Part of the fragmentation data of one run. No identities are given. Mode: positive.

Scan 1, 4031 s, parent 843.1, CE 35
# > 50 %
597.3	825.3
# 15–50 %
543.7	641.3	813.9	822.9

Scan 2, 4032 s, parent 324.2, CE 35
# > 50 %
268.2
# ≤ 4 %
212.1

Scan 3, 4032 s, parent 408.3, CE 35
# > 50 %
390.3	391.4
# 15–50 %
285.1	355.5	359.2	363.3	372.5	396.4
# 4–15 %
144.2	151.2	155.0	192.9	212.9	243.1	251.6	253.0	267.7	293.2	297.5	311.0	338.7	358.3

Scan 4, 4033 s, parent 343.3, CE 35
# > 50 %
325.2
# 4–15 %
240.3
# ≤ 4 %
307.3

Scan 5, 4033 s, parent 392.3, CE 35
# > 50 %
149.1	150.0	280.0	374.5
# 15–50 %
153.0	159.0	168.3	187.6	209.3	279.3	325.5	375.3
# 4–15 %
99.5	160.9	167.2	175.2	181.0	227.7	232.8	343.0	377.0

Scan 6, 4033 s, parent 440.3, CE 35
# > 50 %
422.5
# 15–50 %
187.2	267.2	325.2	325.9	380.2	387.1	394.2	404.7	421.2	423.5
# 4–15 %
145.1	161.3	169.9	271.3	274.1	310.9	312.3	317.4	381.3	391.3	397.2

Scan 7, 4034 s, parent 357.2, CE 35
# > 50 %
339.3
# 4–15 %
321.2
# ≤ 4 %
316.0

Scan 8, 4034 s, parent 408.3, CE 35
# > 50 %
284.6	306.1	390.8
# 15–50 %
211.3	231.0	265.0	274.3	318.9	332.5	336.1	391.6
# 4–15 %
152.6	155.0	228.9	291.2	344.4	366.9	372.6	373.6

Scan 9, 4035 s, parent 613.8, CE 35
# > 50 %
295.3	297.3	498.7	524.3	570.4	576.5	577.5	591.6	595.4	596.1
# 15–50 %
367.2	469.3	507.6	517.8	594.7
# 4–15 %
397.3	439.5	454.7	455.3

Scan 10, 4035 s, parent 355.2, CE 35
# > 50 %
337.3
# 15–50 %
313.7
# 4–15 %
185.4	267.1	282.3	297.4	314.3	320.6
# ≤ 4 %
173.2	215.3	224.7	227.3	243.3	250.5	263.4	295.4	309.1	332.0

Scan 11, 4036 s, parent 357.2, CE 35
# > 50 %
339.2
# 4–15 %
321.3

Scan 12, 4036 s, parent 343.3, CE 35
# > 50 %
325.3
# 15–50 %
240.4
# 4–15 %
307.3

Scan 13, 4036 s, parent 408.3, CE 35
# > 50 %
359.2	390.3	391.4
# 15–50 %
153.2	265.1	280.3	323.5	355.2	362.1	366.3
# 4–15 %
140.8	152.0	161.6	227.1	285.3	298.2	311.3	317.7	337.2	344.1	373.1	378.5

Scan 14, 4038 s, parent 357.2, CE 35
# > 50 %
339.3
# 4–15 %
321.0
# ≤ 4 %
161.2	164.8	213.1	244.0	245.3	315.6	321.8	325.6

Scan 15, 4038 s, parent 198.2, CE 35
# > 50 %
82.9	96.9	106.9	121.0
# 15–50 %
68.9	71.1	78.9	81.0	85.9	93.0	95.1	100.0	109.1	110.0	114.1	156.2	156.9	163.0	180.1	198.4
# 4–15 %
84.0	128.1

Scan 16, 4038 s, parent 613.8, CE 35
# > 50 %
378.4	572.3	583.1
# 15–50 %
327.6	333.5	441.3	527.4	546.2	594.9
# 4–15 %
325.2	408.2	535.3

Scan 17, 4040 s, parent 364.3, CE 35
# > 50 %
119.0	211.2	249.8	320.3	338.8	349.8
# 15–50 %
123.3	165.0	171.0	181.1	223.4	237.3	259.2	298.6	305.2	328.7	346.4	347.1	352.9

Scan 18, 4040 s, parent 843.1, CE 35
# > 50 %
461.6	658.3	811.0
# 15–50 %
645.2
# 4–15 %
397.2

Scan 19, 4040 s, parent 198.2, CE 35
# > 50 %
83.0	96.8	128.1
# 15–50 %
69.0	80.9	82.4	92.8	94.9	99.9	107.0	110.9	114.0	121.1	124.9	135.1	139.1	163.1	177.2	180.1	189.2
# 4–15 %
122.9	142.2

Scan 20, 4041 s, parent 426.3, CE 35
# > 50 %
267.8	370.4	377.0	385.2	408.9
# 15–50 %
132.9	233.0	277.2	279.3	298.2	363.5	390.5	407.3	424.7

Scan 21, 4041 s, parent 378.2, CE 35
# > 50 %
360.2	361.1
# 15–50 %
126.9	209.3	216.6	249.9	312.7	329.2	332.4	342.4	343.1	370.1
# 4–15 %
123.3	149.1	207.1	210.1	290.6	325.1	334.3	336.8	341.1	346.5

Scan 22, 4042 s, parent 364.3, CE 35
# > 50 %
346.1	347.4
# 15–50 %
259.2	322.9
# 4–15 %
183.3	214.2	239.1	295.1	315.1	328.5	329.3	333.6
# ≤ 4 %
336.3

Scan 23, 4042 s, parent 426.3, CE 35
# > 50 %
314.4	362.9	373.1	397.7	401.3	406.9	408.3	416.8	417.5
# 15–50 %
253.1	256.2	285.4	320.6	322.3	339.4	352.0	380.8	391.1	395.0	407.7	409.4

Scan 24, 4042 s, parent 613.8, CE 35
# > 50 %
373.3	418.2	595.3	605.6
# 15–50 %
265.2	267.1	302.2	437.1	473.4	508.6	525.3	541.2	560.3	561.0	572.2	577.5	607.1
# 4–15 %
234.3	386.7	466.8	478.3	576.5

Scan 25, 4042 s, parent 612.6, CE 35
# > 50 %
594.3	595.4	603.5	605.3
# 15–50 %
216.0	220.9	450.2	558.6	592.2
# 4–15 %
364.5	577.3

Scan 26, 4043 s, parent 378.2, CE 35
# > 50 %
343.0	360.4	361.3
# 15–50 %
144.7	183.1	223.4	229.5	288.3	329.3	342.1	346.1
# 4–15 %
133.2	135.2	151.1	161.3	163.2	197.0	236.9	254.1	289.2	299.2	315.3

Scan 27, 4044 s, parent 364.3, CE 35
# > 50 %
315.3	346.3
# 15–50 %
124.4	204.0	235.2	273.1	297.4	328.3	329.0	336.5	347.2
# 4–15 %
109.0	149.2	184.2	200.0	206.7	227.0	250.1	286.9	292.7	305.5	306.4

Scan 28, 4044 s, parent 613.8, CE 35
# > 50 %
595.5	596.3
# 15–50 %
223.2	235.3	297.0	323.4	419.0	427.1	455.1	583.2	608.9
# 4–15 %
217.0	288.9	316.1	349.1	454.4	481.6	577.2

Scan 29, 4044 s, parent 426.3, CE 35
# > 50 %
275.2	407.5
# 15–50 %
175.2	256.4	257.3	368.0	408.4

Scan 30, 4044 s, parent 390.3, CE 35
# > 50 %
341.3
# 15–50 %
355.3	372.1	373.1
# 4–15 %
273.2	279.4	299.2	325.7	327.0	330.6	340.6	345.2	349.3	354.6	359.1
# ≤ 4 %
203.2	211.2	213.2	217.2	270.3	361.4	363.4

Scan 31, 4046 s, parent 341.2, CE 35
# > 50 %
323.3
# 4–15 %
247.1
# ≤ 4 %
135.0	217.1	305.1	341.2

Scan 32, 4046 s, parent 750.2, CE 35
# > 50 %
732.4
# 15–50 %
412.3
# 4–15 %
691.7

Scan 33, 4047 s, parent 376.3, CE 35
# > 50 %
341.1	358.6
# 15–50 %
291.2	330.2	359.4
# 4–15 %
160.0	175.4	181.1	198.9	205.1	206.8	239.2	251.1	259.3	267.3	277.4	302.2	313.2	319.3	327.4	340.1	354.2

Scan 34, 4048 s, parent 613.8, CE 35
# > 50 %
398.9	426.9	432.6	596.4
# 15–50 %
415.2	579.3	595.2

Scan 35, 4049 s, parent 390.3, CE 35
# > 50 %
341.3	355.1
# 15–50 %
371.2	372.2	373.2	381.2
# 4–15 %
181.0	314.2	327.4	358.3	359.4	368.1
# ≤ 4 %
154.9

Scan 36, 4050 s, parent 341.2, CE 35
# > 50 %
323.3
# 4–15 %
187.0	247.3
# ≤ 4 %
157.0	165.1	171.3	183.4	231.0	281.2	299.0	305.2

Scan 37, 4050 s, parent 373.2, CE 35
# > 50 %
355.3
# 15–50 %
337.3
# 4–15 %
172.8	261.3	267.3	276.3	279.5	327.3	328.0	339.5	363.8
# ≤ 4 %
125.2	126.9	161.1	182.1	251.3	253.1	281.2	292.0	299.5	338.4

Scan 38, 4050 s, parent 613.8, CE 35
# > 50 %
218.6	397.4	605.4
# 15–50 %
256.2	336.9	383.1	529.2	595.8
# 4–15 %
578.5

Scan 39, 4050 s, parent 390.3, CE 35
# > 50 %
341.3
# 15–50 %
372.2
# 4–15 %
281.1	313.1	345.4	348.9	354.7	355.4	358.3	359.2	373.3
# ≤ 4 %
173.1	187.2	274.0	287.3	333.9

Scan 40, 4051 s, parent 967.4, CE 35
# > 50 %
928.4	948.8
# 15–50 %
580.8	953.1

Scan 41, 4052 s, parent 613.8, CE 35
# > 50 %
270.4	469.4	470.4	570.7	595.3
# 15–50 %
329.5	551.6	596.4

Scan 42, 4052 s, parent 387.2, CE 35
# > 50 %
369.3
# 4–15 %
207.2	227.1	275.3	284.8	293.4	295.4	313.3	317.5	337.3	341.3	345.3	346.1	350.9	352.0	357.1	358.4
# ≤ 4 %
136.0	237.3	323.4	327.3	375.2

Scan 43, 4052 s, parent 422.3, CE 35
# > 50 %
337.2	404.3	405.2
# 15–50 %
221.1	229.2	279.3	285.3	287.4	295.3	297.4	355.3	369.3	387.1	391.0	403.4	419.4
# 4–15 %
154.9	260.9	283.0	373.0	384.3	406.4

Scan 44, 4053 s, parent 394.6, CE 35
# > 50 %
377.4
# 15–50 %
299.0
# 4–15 %
150.0	207.2	254.1	267.3	306.1	323.6	376.3
# ≤ 4 %
345.6

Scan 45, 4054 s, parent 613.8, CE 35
# > 50 %
570.5
# 15–50 %
195.1	263.9	335.2	353.3	371.2	413.2	455.4	473.5	511.3	523.6	575.2	595.4
# 4–15 %
197.3	237.2	309.7	465.6	525.5

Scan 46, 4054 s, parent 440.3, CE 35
# > 50 %
133.0	179.1	252.0	346.3	399.1
# 15–50 %
225.2	373.2	422.0

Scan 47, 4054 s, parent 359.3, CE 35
# > 50 %
341.2
# 15–50 %
251.3	323.4
# 4–15 %
310.0	313.1	327.6	342.1
# ≤ 4 %
159.2	177.3	233.5	247.2	265.2	324.2

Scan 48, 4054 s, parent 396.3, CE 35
# > 50 %
378.4
# 15–50 %
131.3	300.1	336.5	381.0
# 4–15 %
255.3

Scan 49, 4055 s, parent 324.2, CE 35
# > 50 %
268.1
# ≤ 4 %
212.0

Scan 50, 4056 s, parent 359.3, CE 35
# > 50 %
341.3
# 4–15 %
149.2	247.0	251.3	255.5	265.4	273.3	354.9
# ≤ 4 %
227.2	244.3	296.2	301.2	306.4	314.8	317.1	323.3	340.2

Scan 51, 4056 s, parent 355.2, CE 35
# > 50 %
337.3
# 15–50 %
313.9
# 4–15 %
225.1	227.2	313.3	335.0
# ≤ 4 %
161.0	231.2	267.2	269.9	281.4	295.5	305.1	309.3	311.3	319.2

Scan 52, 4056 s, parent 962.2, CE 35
# > 50 %
877.6

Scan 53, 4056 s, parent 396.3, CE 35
# > 50 %
378.3	379.2
# 4–15 %
140.8	157.1	181.1	235.9	268.2	298.7	323.9	350.1	355.0	380.3
# ≤ 4 %
125.1	132.8	304.3	309.9

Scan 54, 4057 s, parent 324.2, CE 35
# > 50 %
268.1
# ≤ 4 %
212.0

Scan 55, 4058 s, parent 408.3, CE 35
# > 50 %
390.5
# 15–50 %
189.3	211.3	219.3	266.7	372.7
# 4–15 %
145.5	156.5	262.2	265.3	337.5	391.5

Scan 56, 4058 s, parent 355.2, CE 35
# > 50 %
337.3
# 15–50 %
313.9
# 4–15 %
145.1	159.1	179.2	338.6	339.2
# ≤ 4 %
113.2	119.0	155.0	195.0	229.4	309.2	313.1	331.7

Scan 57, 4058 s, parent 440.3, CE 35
# > 50 %
404.5	421.5	422.2
# 15–50 %
202.2	217.3	227.4	261.3	277.3	353.3	386.7	393.5	423.2
# 4–15 %
157.1	175.0	181.0	238.7	308.5	370.0	384.2	397.6
# ≤ 4 %
405.3

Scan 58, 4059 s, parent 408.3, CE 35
# > 50 %
225.3	341.2	355.3	390.5	391.3
# 15–50 %
182.7	185.1	213.1	223.2	229.0	267.3	323.4	337.6	343.6	372.2	384.9
# 4–15 %
145.2	209.4	336.9	374.5	377.1	380.4

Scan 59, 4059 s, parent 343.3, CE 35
# > 50 %
325.3
# ≤ 4 %
240.2	307.3

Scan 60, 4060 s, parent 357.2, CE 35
# > 50 %
339.3
# ≤ 4 %
170.2	263.3	317.2	321.0

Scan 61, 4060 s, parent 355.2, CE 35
# > 50 %
337.2
# 4–15 %
171.0	201.2	308.9	311.2	313.4	314.0	338.3
# ≤ 4 %
149.2	225.4	260.9	267.5	295.3	319.4

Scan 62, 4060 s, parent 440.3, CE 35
# > 50 %
223.0	355.0	405.1	422.0	423.1
# 15–50 %
143.2	146.1	176.8	185.1	230.6	271.2	274.1	311.0	340.0	353.6	357.3	367.1	399.9	404.0
# 4–15 %
391.0

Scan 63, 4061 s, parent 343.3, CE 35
# > 50 %
325.4
# 4–15 %
279.2	293.0	307.2	307.8	326.3
# ≤ 4 %
172.7	289.5	294.1

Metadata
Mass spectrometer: LTQ-FT (Thermo Fisher Scientific)
Sample: blank or medium control
Study: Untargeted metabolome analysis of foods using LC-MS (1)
